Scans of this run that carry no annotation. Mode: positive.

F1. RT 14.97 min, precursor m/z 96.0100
peaks = {
    87.0041: 100,
    96.0083: 67,
    86.0067: 21,
    77.9979: 5,
    90.9485: 4,
    77.0019: 3,
    86.8757: 3
}

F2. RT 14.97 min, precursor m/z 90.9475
peaks = {
    87.0041: 100,
    77.9987: 15,
    90.9478: 14
}

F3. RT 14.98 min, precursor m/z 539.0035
peaks = {
    498.4889: 100,
    507.5051: 65,
    321.9273: 32,
    489.4975: 19,
    247.9282: 17,
    464.4965: 15,
    444.8444: 14,
    183.9322: 13,
    474.1237: 13,
    480.9708: 13
}

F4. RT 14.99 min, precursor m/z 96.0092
peaks = {
    87.0037: 100,
    96.0092: 60,
    90.9475: 17,
    86.0061: 15,
    77.9980: 10
}

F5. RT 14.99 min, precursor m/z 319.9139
peaks = {
    267.8963: 100,
    295.8888: 91,
    180.8870: 75,
    296.8995: 65,
    249.8815: 53,
    278.8911: 44,
    259.8779: 44,
    213.8802: 35,
    272.8507: 30,
    280.8857: 27
}

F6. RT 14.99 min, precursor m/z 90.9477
peaks = {
    87.0039: 100,
    90.9467: 14,
    77.9984: 10
}

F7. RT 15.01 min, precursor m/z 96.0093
peaks = {
    87.0040: 100,
    96.0092: 60,
    86.0065: 19,
    94.0644: 10,
    90.9461: 9,
    77.9970: 9,
    77.0007: 4
}

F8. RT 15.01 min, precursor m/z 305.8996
peaks = {
    282.8826: 100,
    264.8727: 89,
    253.8792: 83,
    235.8696: 36,
    246.8589: 30,
    236.8759: 26,
    262.9180: 25,
    281.8835: 24,
    197.8902: 23,
    223.8780: 21
}

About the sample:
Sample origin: Mus musculus
Acquired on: maXis
Sample: health: autism spectrum disorder model
Dataset: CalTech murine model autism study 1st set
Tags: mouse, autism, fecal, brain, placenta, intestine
